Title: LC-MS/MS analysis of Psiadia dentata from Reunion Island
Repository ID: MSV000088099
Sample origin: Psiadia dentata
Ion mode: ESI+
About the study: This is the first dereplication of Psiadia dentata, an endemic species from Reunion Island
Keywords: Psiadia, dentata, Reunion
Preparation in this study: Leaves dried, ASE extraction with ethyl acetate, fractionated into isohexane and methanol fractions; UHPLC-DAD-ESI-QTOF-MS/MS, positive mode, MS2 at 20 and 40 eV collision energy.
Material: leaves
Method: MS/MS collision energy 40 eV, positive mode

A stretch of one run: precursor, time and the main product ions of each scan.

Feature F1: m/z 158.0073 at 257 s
Peak	mass	Relative
1	55.9345	125
2	56.9649	95
3	70.0654	48
4	72.9373	52
5	74.9307	87
6	90.9475	48
7	97.0077	999
8	108.9584	267
9	125.9614	79
10	126.9686	137

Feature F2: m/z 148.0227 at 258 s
Peak	mass	Relative
1	56.0499	571
2	56.9652	570
3	62.9296	156
4	64.9272	624
5	70.0656	383
6	84.0677	147
7	97.0077	999
8	99.0039	178
9	99.0918	610
10	100.9485	235

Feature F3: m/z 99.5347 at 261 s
Peak	mass	Relative
1	55.9344	346
2	56.9649	999
3	57.9347	75
4	59.9309	86
5	62.9899	402
6	86.9941	125
7	90.9468	82
8	92.9858	99
9	95.9989	100
10	97.0077	406

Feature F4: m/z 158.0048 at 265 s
Peak	mass	Relative
1	55.9346	136
2	56.9648	81
3	72.9372	44
4	74.9308	77
5	90.9479	53
6	97.0075	999
7	108.9584	235
8	125.9604	79
9	126.9689	130

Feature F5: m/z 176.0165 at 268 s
Peak	mass	Relative
1	56.9650	999
2	65.0390	233
3	74.9309	358
4	91.0548	992
5	92.9003	313
6	97.0076	654
7	108.9580	238
8	115.0544	409
9	138.9912	191
10	146.9330	341

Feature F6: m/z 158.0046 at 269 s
Peak	mass	Relative
1	55.9345	113
2	56.9652	85
3	70.0651	44
4	72.9377	40
5	74.9307	86
6	90.9474	43
7	97.0075	999
8	108.9583	223
9	125.9606	83
10	126.9691	123

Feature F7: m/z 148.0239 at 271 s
Peak	mass	Relative
1	56.0501	663
2	56.9652	464
3	58.0653	163
4	62.9293	270
5	64.9273	881
6	70.0651	447
7	88.0761	214
8	97.0075	999
9	99.0921	749
10	100.9487	492

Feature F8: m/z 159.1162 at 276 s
Peak	mass	Relative
1	55.9345	114
2	56.9649	92
3	70.0655	52
4	74.9305	70
5	97.0075	999
6	108.9581	198
7	125.9603	67
8	126.9685	125

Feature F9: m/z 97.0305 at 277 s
Peak	mass	Relative
1	52.0180	108
2	52.0263	134
3	55.9344	999
4	56.9645	905
5	57.9350	117
6	60.9948	108
7	62.9903	403
8	72.9367	138
9	90.9464	214
10	95.0199	387

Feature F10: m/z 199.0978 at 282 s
Peak	mass	Relative
1	55.9345	999
2	56.9651	411
3	79.0539	284
4	81.0697	295
5	91.0544	762
6	97.0078	907
7	108.9586	963
8	125.9609	547
9	126.9688	589
10	174.9847	624

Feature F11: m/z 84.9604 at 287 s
Peak	mass	Relative
1	54.0340	46
2	54.9388	40
3	55.9343	239
4	56.9646	999
5	67.9976	42
6	71.9510	340

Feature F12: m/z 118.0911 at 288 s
Peak	mass	Relative
1	55.0541	137
2	55.9346	166
3	56.9651	984
4	58.0655	999
5	62.9903	435
6	74.9310	238
7	86.9929	140
8	97.0077	911
9	108.9582	257
10	110.9959	167

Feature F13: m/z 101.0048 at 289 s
Peak	mass	Relative
1	55.9352	319
2	56.9648	999
3	62.9904	229
4	74.9755	82
5	77.9871	61
6	78.0140	48
7	86.9925	84
8	88.0232	87
9	92.9877	49
10	97.0075	444

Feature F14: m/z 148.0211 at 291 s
Peak	mass	Relative
1	56.0496	699
2	56.9652	399
3	62.9290	148
4	64.9271	795
5	70.0648	488
6	97.0076	999
7	99.0032	237
8	99.0916	582
9	100.9486	457
10	123.0139	112

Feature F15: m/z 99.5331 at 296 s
Peak	mass	Relative
1	55.9345	371
2	56.9649	999
3	62.9900	479
4	74.9770	68
5	77.9881	86
6	86.9947	70
7	90.9478	162
8	92.9856	86
9	95.0189	93
10	97.0078	359

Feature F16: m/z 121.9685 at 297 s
Peak	mass	Relative
1	53.0389	357
2	55.9345	999
3	56.9649	710
4	62.9291	282
5	62.9900	465
6	64.9273	314
7	80.0496	310
8	86.9926	301
9	97.0074	813
10	108.9585	540

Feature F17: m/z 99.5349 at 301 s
Peak	mass	Relative
1	53.9405	73
2	55.9344	448
3	56.0501	46
4	56.9651	999
5	57.9361	120
6	62.9902	446
7	74.9757	75
8	86.9921	126
9	90.9459	58
10	97.0071	379

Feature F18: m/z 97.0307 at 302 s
Peak	mass	Relative
1	55.9341	937
2	56.9647	999
3	57.9352	206
4	59.9993	74
5	62.9895	311
6	68.9824	155
7	72.9377	100
8	86.9939	161
9	90.9471	165
10	95.0177	327

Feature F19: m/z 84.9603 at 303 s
Peak	mass	Relative
1	44.9792	54
2	55.9347	190
3	56.0493	75
4	56.9651	999
5	69.0083	40
6	71.9522	341
7	74.9774	43
8	79.0061	49
9	79.9738	160

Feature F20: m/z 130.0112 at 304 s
Peak	mass	Relative
1	45.0337	53
2	55.9347	107
3	56.0501	50
4	56.9651	115
5	62.9294	90
6	70.0651	51
7	97.0076	999
8	98.9499	46
9	99.0034	83
10	125.9613	48

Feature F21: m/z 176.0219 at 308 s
Peak	mass	Relative
1	56.9651	893
2	74.9308	219
3	91.0541	999
4	92.9004	223
5	97.0079	617
6	108.9590	162
7	115.0542	630
8	138.9912	288
9	144.9347	156
10	146.9326	310

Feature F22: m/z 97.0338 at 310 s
Peak	mass	Relative
1	55.9344	476
2	56.9650	999
3	57.9352	218
4	59.9990	112
5	60.9972	108
6	62.9890	129
7	65.0375	112
8	77.0093	127
9	77.9874	197
10	95.0191	220

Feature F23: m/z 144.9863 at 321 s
Peak	mass	Relative
1	56.0498	267
2	56.9650	385
3	62.9290	999
4	64.9272	407
5	70.0647	201
6	97.0077	602
7	98.9503	268
8	99.0913	262
9	100.9480	191
10	138.9915	180

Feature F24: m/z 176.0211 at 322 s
Peak	mass	Relative
1	56.9649	723
2	74.9311	372
3	76.9278	202
4	91.0539	999
5	92.9007	246
6	97.0075	645
7	108.9577	158
8	115.0539	325
9	138.9912	208
10	146.9323	192

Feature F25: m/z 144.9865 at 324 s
Peak	mass	Relative
1	56.0496	252
2	56.9649	479
3	62.9290	999
4	64.9274	462
5	70.0653	226
6	97.0076	544
7	98.9504	311
8	99.0033	178
9	99.0919	259
10	138.9917	183

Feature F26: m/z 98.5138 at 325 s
Peak	mass	Relative
1	55.9349	630
2	56.0504	78
3	56.9650	999
4	57.9350	296
5	62.9898	520
6	72.9365	146
7	86.9939	83
8	90.9468	100
9	92.9855	170
10	97.0074	151

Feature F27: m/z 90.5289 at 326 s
Peak	mass	Relative
1	55.9345	999
2	56.9654	520
3	57.9354	60
4	60.9577	42
5	72.9362	44

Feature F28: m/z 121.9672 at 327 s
Peak	mass	Relative
1	53.0396	270
2	55.9347	999
3	56.9648	775
4	62.9289	488
5	62.9898	319
6	64.9269	259
7	80.0497	247
8	86.9933	186
9	97.0077	513
10	108.9578	494

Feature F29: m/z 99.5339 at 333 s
Peak	mass	Relative
1	55.9344	357
2	56.9648	999
3	59.9305	54
4	62.9900	266
5	74.9751	62
6	77.9881	84
7	86.9942	116
8	90.9482	189
9	92.9869	93
10	97.0075	161

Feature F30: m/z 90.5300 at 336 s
Peak	mass	Relative
1	53.9388	59
2	55.9348	999
3	56.9649	539
4	57.9348	110
5	59.9302	78
6	72.9364	75

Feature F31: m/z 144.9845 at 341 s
Peak	mass	Relative
1	56.0496	265
2	56.9649	507
3	62.9291	999
4	64.9273	351
5	70.0653	149
6	97.0075	475
7	98.9501	295
8	99.0916	168
9	125.9837	146
10	138.9907	200

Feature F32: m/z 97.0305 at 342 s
Peak	mass	Relative
1	55.9345	821
2	56.9649	999
3	62.9898	384
4	67.9241	206
5	78.0079	107
6	79.0053	121
7	86.9917	108
8	90.9474	152
9	92.9858	170
10	95.0186	506

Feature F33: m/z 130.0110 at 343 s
Peak	mass	Relative
1	55.9344	57
2	56.9650	109
3	62.9289	103
4	70.0655	42
5	97.0074	999
6	99.0034	50
7	125.9604	42

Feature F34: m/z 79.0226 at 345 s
Peak	mass	Relative
1	44.9799	455
2	45.9870	80
3	46.9952	421
4	48.6125	76
5	56.9651	999
6	62.9903	349
7	63.9888	99
8	63.9982	123
9	74.9740	203
10	76.5152	209

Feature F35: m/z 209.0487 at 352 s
Peak	mass	Relative
1	56.9648	999
2	84.9594	373
3	91.0538	308
4	92.0248	430
5	109.0291	327
6	110.0357	388
7	138.9910	884
8	166.0257	488
9	174.9851	935
10	194.0209	598

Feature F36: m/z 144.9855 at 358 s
Peak	mass	Relative
1	56.0496	219
2	56.9649	423
3	62.9291	999
4	64.9273	462
5	71.9522	150
6	97.0078	490
7	98.9503	289
8	99.0921	223
9	100.9482	168
10	138.9916	190

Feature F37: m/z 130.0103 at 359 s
Peak	mass	Relative
1	45.0339	61
2	55.9344	43
3	56.9652	103
4	62.9291	122
5	70.0648	41
6	97.0074	999

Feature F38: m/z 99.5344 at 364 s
Peak	mass	Relative
1	55.9347	287
2	56.9650	999
3	57.9345	89
4	62.9902	193
5	74.9764	75
6	77.9876	90
7	86.9925	58
8	90.9465	61
9	92.9860	91
10	97.0073	243

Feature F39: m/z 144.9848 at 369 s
Peak	mass	Relative
1	56.0496	198
2	56.9649	454
3	62.9290	999
4	64.9273	419
5	71.9521	185
6	97.0076	444
7	98.9498	348
8	99.0031	163
9	99.0914	177
10	138.9910	162

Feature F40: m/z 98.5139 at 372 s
Peak	mass	Relative
1	55.9342	550
2	56.9645	999
3	57.9351	91
4	62.9900	190
5	71.9515	96
6	74.9756	99
7	86.9932	152
8	90.9478	130
9	92.9854	81
10	97.0078	153

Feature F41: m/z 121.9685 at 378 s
Peak	mass	Relative
1	53.0386	211
2	55.9344	999
3	56.9650	959
4	62.9292	357
5	62.9907	384
6	64.9278	249
7	80.0498	174
8	97.0077	533
9	98.9505	362
10	108.9585	444

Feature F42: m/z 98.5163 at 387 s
Peak	mass	Relative
1	55.9350	417
2	56.9648	999
3	57.9350	216
4	62.9899	253
5	81.9367	87
6	86.9931	140
7	90.9470	82
8	92.9852	119
9	95.0181	73
10	97.0076	166

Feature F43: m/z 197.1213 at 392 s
Peak	mass	Relative
1	56.9649	220
2	79.0538	242
3	81.0703	132
4	91.0541	999
5	97.0076	450
6	105.0700	641
7	107.0854	155
8	117.0701	151
9	133.1011	187
10	174.9848	312

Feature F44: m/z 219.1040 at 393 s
Peak	mass	Relative
1	56.9648	999
2	76.9276	225
3	84.9595	599
4	91.0546	308
5	105.0692	371
6	115.0546	218
7	120.9809	346
8	138.9912	620
9	152.0226	253
10	153.0071	229

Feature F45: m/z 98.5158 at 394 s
Peak	mass	Relative
1	55.9344	529
2	56.9646	999
3	57.9355	141
4	59.9302	84
5	62.9899	281
6	86.9941	151
7	90.9462	103
8	92.9851	133
9	95.9975	92
10	97.0071	164

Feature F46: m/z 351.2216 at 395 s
Peak	mass	Relative
1	84.9596	440
2	91.0552	304
3	95.0847	290
4	105.0704	486
5	107.0853	298
6	109.1014	478
7	119.0852	378
8	138.9908	999
9	194.9473	340
10	250.9393	369

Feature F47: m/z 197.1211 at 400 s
Peak	mass	Relative
1	56.9647	396
2	74.9314	297
3	76.9284	228
4	79.0543	190
5	91.0540	611
6	97.0077	999
7	105.0698	188
8	108.9580	193
9	125.0027	239
10	174.9851	622

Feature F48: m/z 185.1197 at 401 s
Peak	mass	Relative
1	56.9425	130
2	56.9649	500
3	71.9517	201
4	84.9595	499
5	108.9580	596
6	120.9805	206
7	125.9840	107
8	126.9686	333
9	138.9909	999
10	152.0226	127

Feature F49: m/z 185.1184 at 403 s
Peak	mass	Relative
1	56.9424	159
2	56.9648	600
3	71.9517	144
4	84.9595	599
5	102.9701	144
6	108.9579	656
7	120.9810	261
8	125.9825	158
9	126.9686	332
10	138.9911	999

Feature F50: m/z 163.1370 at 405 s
Peak	mass	Relative
1	45.0339	132
2	56.9652	999
3	71.9522	183
4	84.9599	227
5	97.0076	614
6	116.9662	223
7	120.9808	135
8	125.9837	258
9	138.0347	162
10	138.9915	513

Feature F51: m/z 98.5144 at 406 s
Peak	mass	Relative
1	55.9345	363
2	56.9650	999
3	57.9345	99
4	59.9296	57
5	62.9901	155
6	71.9540	58
7	77.9877	80
8	86.9933	62
9	92.9860	120
10	97.0067	171

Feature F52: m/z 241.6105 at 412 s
Peak	mass	Relative
1	55.0550	145
2	56.9647	847
3	84.9597	518
4	91.0540	193
5	92.9863	158
6	120.9802	256
7	138.9914	999
8	152.0243	182
9	194.9488	188
10	215.0222	151

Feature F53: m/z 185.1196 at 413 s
Peak	mass	Relative
1	56.9424	119
2	56.9648	520
3	71.9520	158
4	84.9597	519
5	102.9703	147
6	108.9582	564
7	120.9803	186
8	126.9687	245
9	138.9914	999
10	152.0218	132

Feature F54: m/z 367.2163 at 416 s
Peak	mass	Relative
1	57.0701	288
2	81.0693	311
3	84.9588	412
4	95.0842	406
5	121.1011	372
6	138.9915	999
7	194.9503	497
8	222.9426	277
9	224.9380	390
10	250.9400	372

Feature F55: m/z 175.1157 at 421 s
Peak	mass	Relative
1	56.9650	966
2	74.9309	806
3	90.9033	500
4	91.0538	429
5	97.0073	999
6	99.0023	340
7	128.9617	243
8	138.9913	316
9	144.9342	782
10	146.9313	356

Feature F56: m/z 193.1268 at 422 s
Peak	mass	Relative
1	56.9650	857
2	64.9274	986
3	74.9305	783
4	76.9282	239
5	97.9916	257
6	100.9483	323
7	107.0488	793
8	123.9645	999
9	138.9916	303
10	152.0218	581

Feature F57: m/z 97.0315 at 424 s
Peak	mass	Relative
1	51.0229	62
2	55.9346	359
3	56.9650	999
4	57.9350	72
5	65.9248	69
6	67.9257	73
7	74.9741	113
8	90.9474	131
9	92.9858	155
10	95.0186	422

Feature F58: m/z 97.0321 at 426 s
Peak	mass	Relative
1	55.9346	518
2	56.9648	999
3	57.9345	166
4	62.9902	112
5	65.9252	104
6	67.9250	108
7	71.9524	96
8	90.9456	71
9	92.9870	78
10	95.0191	297

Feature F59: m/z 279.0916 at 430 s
Peak	mass	Relative
1	56.9648	162
2	84.9596	380
3	120.9813	229
4	138.0309	103
5	138.9909	715
6	166.0253	82
7	194.0206	999
8	195.0243	168
9	209.0437	92
10	219.0567	100

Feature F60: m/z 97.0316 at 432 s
Peak	mass	Relative
1	55.9345	360
2	56.9646	999
3	57.9343	97
4	65.9254	121
5	67.9252	84
6	74.9761	69
7	86.9927	93
8	90.9484	115
9	92.9848	107
10	95.0185	290

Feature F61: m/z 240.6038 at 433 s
Peak	mass	Relative
1	56.9648	599
2	84.9593	480
3	91.0533	173
4	92.9851	137
5	102.9706	147
6	105.0699	139
7	107.0861	145
8	120.9804	274
9	138.9913	999
10	153.0079	160

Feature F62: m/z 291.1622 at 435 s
Peak	mass	Relative
1	56.9649	102
2	84.9597	120
3	97.9910	56
4	120.9804	54
5	138.0314	53
6	138.9914	235
7	166.0246	56
8	194.0209	999
9	194.9490	52
10	209.0435	190

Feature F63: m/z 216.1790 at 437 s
Peak	mass	Relative
1	56.9649	885
2	74.9305	636
3	90.9029	478
4	134.0965	999
5	138.9918	560
6	144.0806	852
7	144.9344	777
8	146.0965	583
9	152.0229	639
10	160.1123	579

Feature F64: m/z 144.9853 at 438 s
Peak	mass	Relative
1	56.9651	429
2	62.9290	999
3	64.9272	425
4	71.9518	180
5	97.0076	289
6	98.9498	271
7	99.0914	120
8	100.9480	115
9	125.9831	114
10	138.9915	152

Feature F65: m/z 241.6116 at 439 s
Peak	mass	Relative
1	56.9649	678
2	84.9593	694
3	91.0533	193
4	98.9764	125
5	105.0691	209
6	120.9815	248
7	138.9912	999
8	152.0222	174
9	155.9822	130
10	194.9473	137

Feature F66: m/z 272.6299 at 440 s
Peak	mass	Relative
1	56.9649	616
2	81.0697	344
3	84.9595	746
4	93.0697	374
5	98.9754	550
6	121.1013	351
7	134.9959	406
8	138.9912	999
9	153.0072	387
10	194.9495	493

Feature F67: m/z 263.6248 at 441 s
Peak	mass	Relative
1	56.9652	579
2	84.9596	751
3	91.0547	174
4	93.0693	243
5	105.0699	317
6	120.9811	223
7	121.1016	208
8	133.1011	202
9	138.9915	999
10	152.0240	201

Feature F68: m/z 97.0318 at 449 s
Peak	mass	Relative
1	51.0235	63
2	55.9347	368
3	56.9649	999
4	58.9612	70
5	62.9905	63
6	67.9243	83
7	71.9515	82
8	78.0100	76
9	92.9875	68
10	95.0193	192

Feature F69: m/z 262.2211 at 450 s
Peak	mass	Relative
1	55.0545	211
2	56.9647	423
3	84.9597	718
4	91.0543	221
5	105.0701	481
6	119.0851	493
7	120.9811	234
8	133.1013	178
9	138.9917	999
10	152.0231	224

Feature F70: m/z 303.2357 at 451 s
Peak	mass	Relative
1	55.0551	172
2	84.9597	894
3	91.0532	164
4	95.0866	209
5	105.0701	301
6	107.0853	254
7	120.9811	327
8	138.9912	999
9	145.1011	168
10	194.9473	259

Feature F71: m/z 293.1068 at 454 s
Peak	mass	Relative
1	138.0316	57
2	166.0257	83
3	194.0208	999
4	195.0245	124
5	209.0444	112

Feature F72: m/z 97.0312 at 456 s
Peak	mass	Relative
1	55.9343	544
2	56.9651	999
3	57.9357	210
4	62.9911	153
5	65.9262	83
6	72.9371	87
7	74.9754	89
8	79.0058	135
9	92.9862	101
10	95.0180	377

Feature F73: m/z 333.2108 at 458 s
Peak	mass	Relative
1	56.9651	321
2	84.9598	694
3	105.0695	335
4	107.0854	378
5	119.0844	381
6	120.9803	338
7	138.9910	999
8	152.0219	275
9	194.9494	410
10	250.9401	284

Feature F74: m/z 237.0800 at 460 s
Peak	mass	Relative
1	91.0541	745
2	123.0441	587
3	133.0284	418
4	137.0599	380
5	147.0440	999
6	148.0510	386
7	151.0390	570
8	191.0339	379
9	193.0490	372
10	207.0290	511

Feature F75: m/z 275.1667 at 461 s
Peak	mass	Relative
1	56.9651	265
2	58.9604	165
3	84.9597	208
4	120.9803	116
5	121.0283	360
6	138.9911	281
7	161.0596	260
8	194.0211	999
9	194.9482	179
10	209.0433	136

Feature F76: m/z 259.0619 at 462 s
Peak	mass	Relative
1	56.9653	822
2	81.0700	185
3	84.9596	539
4	91.0544	323
5	97.9915	247
6	105.0702	350
7	119.0855	205
8	120.9804	280
9	138.9913	999
10	190.9534	199

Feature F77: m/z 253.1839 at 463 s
Peak	mass	Relative
1	56.9648	654
2	81.0700	352
3	91.0544	388
4	93.0697	566
5	97.9910	671
6	105.0698	623
7	119.0853	370
8	134.0128	553
9	138.9920	626
10	152.0235	999

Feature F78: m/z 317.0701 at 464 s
Peak	mass	Relative
1	81.0701	461
2	95.0852	468
3	105.0700	915
4	107.0848	540
5	119.0857	645
6	121.0649	603
7	123.0807	913
8	138.9913	999
9	145.1011	734
10	302.0402	697

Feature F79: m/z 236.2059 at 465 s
Peak	mass	Relative
1	56.9648	320
2	91.0542	541
3	105.0694	923
4	119.0853	739
5	123.0799	999
6	133.1011	427
7	135.0800	293
8	135.1170	343
9	175.1113	299
10	191.1425	293

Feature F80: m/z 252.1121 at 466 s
Peak	mass	Relative
1	55.0545	363
2	56.9652	888
3	81.0696	375
4	84.9591	465
5	91.0540	399
6	97.9915	695
7	105.0696	391
8	134.0119	371
9	138.9911	578
10	152.0226	999

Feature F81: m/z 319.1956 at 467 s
Peak	mass	Relative
1	81.0696	244
2	84.9597	839
3	91.0541	406
4	95.0850	268
5	105.0700	397
6	120.9806	280
7	138.9917	999
8	145.1000	264
9	228.9095	274
10	302.0436	306

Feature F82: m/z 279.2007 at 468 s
Peak	mass	Relative
1	55.0546	94
2	56.9648	173
3	81.0701	97
4	84.9597	446
5	120.9809	154
6	138.9918	731
7	166.0249	125
8	194.0211	999
9	195.0241	122
10	219.0585	94

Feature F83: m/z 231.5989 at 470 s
Peak	mass	Relative
1	55.0543	450
2	56.9650	999
3	74.9310	368
4	84.9600	377
5	91.0539	232
6	97.9910	281
7	134.0126	250
8	138.9910	683
9	152.0226	555
10	193.0377	238

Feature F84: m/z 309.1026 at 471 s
Peak	mass	Relative
1	165.0547	294
2	178.0259	313
3	193.0499	385
4	194.0210	675
5	207.0287	322
6	209.0446	497
7	219.0290	999
8	220.0351	231
9	235.0595	417
10	277.0703	367

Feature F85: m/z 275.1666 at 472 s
Peak	mass	Relative
1	56.9651	96
2	58.9606	105
3	84.9597	143
4	91.0543	252
5	119.0489	358
6	138.9904	164
7	147.0435	265
8	153.0176	999
9	154.0210	89
10	194.0207	694

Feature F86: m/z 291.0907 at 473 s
Peak	mass	Relative
1	56.9653	590
2	84.9595	498
3	91.0535	495
4	105.0700	525
5	138.9904	446
6	162.0304	595
7	181.0380	812
8	190.0263	478
9	194.0204	999
10	207.0284	821

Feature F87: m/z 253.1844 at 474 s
Peak	mass	Relative
1	56.9650	750
2	85.0648	567
3	91.0537	259
4	93.0702	302
5	97.9912	594
6	105.0695	366
7	116.0018	397
8	134.0132	630
9	138.9912	462
10	152.0229	999

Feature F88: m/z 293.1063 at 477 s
Peak	mass	Relative
1	57.0701	50
2	59.0493	300
3	166.0260	56
4	194.0210	999
5	195.0249	103
6	209.0443	148

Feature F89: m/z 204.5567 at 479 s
Peak	mass	Relative
1	55.0540	66
2	56.9649	430
3	71.9520	112
4	84.9596	651
5	97.9912	91
6	102.9705	77
7	120.9805	284
8	134.0121	112
9	138.9914	999
10	152.0233	166

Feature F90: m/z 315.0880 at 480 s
Peak	mass	Relative
1	56.9650	478
2	84.9596	639
3	91.0546	530
4	95.0854	376
5	105.0701	777
6	119.0854	473
7	131.0848	397
8	138.9914	999
9	194.9493	440
10	302.0403	535

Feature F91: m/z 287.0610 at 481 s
Peak	mass	Relative
1	81.0695	370
2	84.9603	707
3	91.0541	387
4	93.0698	321
5	105.0702	625
6	119.0852	558
7	138.9912	999
8	145.1014	403
9	163.0278	360
10	181.0380	811

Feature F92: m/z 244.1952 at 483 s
Peak	mass	Relative
1	55.0544	999
2	56.9650	524
3	69.0697	381
4	79.0540	350
5	84.9601	360
6	91.0539	379
7	97.9911	360
8	105.0699	505
9	138.9909	371
10	152.0229	571

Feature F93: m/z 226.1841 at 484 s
Peak	mass	Relative
1	55.0540	345
2	56.9649	999
3	81.0694	222
4	84.9597	443
5	91.0541	409
6	93.0693	296
7	95.0859	265
8	105.0705	397
9	117.0699	253
10	138.9913	807

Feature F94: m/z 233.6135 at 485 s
Peak	mass	Relative
1	56.9650	999
2	59.0494	308
3	91.0542	251
4	105.0698	256
5	121.0285	511
6	142.0770	239
7	152.0234	223
8	161.0173	237
9	167.0177	176
10	175.0155	900

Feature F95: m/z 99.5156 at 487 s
Peak	mass	Relative
1	55.9343	204
2	56.9649	999
3	57.9346	89
4	59.9309	68
5	74.9752	47
6	92.9859	132
7	97.0073	141

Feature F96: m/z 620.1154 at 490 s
Peak	mass	Relative
1	286.0475	185
2	301.0705	999
3	302.0742	242
4	357.0280	40
5	375.0392	295
6	376.0421	56
7	393.0494	422
8	394.0532	77

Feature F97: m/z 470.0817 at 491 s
Peak	mass	Relative
1	286.0468	755
2	287.0501	125
3	301.0701	999
4	302.0741	203
5	360.0128	63
6	375.0393	346
7	378.0264	291
8	379.0289	70
9	393.0491	618
10	394.0534	118

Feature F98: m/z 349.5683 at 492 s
Peak	mass	Relative
1	81.0708	432
2	93.0703	499
3	105.0695	978
4	107.0858	612
5	119.0848	895
6	123.0799	649
7	145.1014	513
8	199.1481	434
9	285.0378	430
10	286.0465	999

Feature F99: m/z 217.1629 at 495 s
Peak	mass	Relative
1	56.9648	677
2	59.0491	999
3	74.9309	255
4	91.0540	227
5	105.0700	251
6	129.0690	212
7	131.0838	201
8	152.0237	310
9	161.0254	205
10	175.0242	639

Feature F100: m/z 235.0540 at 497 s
Peak	mass	Relative
1	55.0548	357
2	56.9648	999
3	67.0539	342
4	79.0542	370
5	91.0540	730
6	93.0699	449
7	105.0700	826
8	119.0856	388
9	155.0176	616
10	169.0150	569
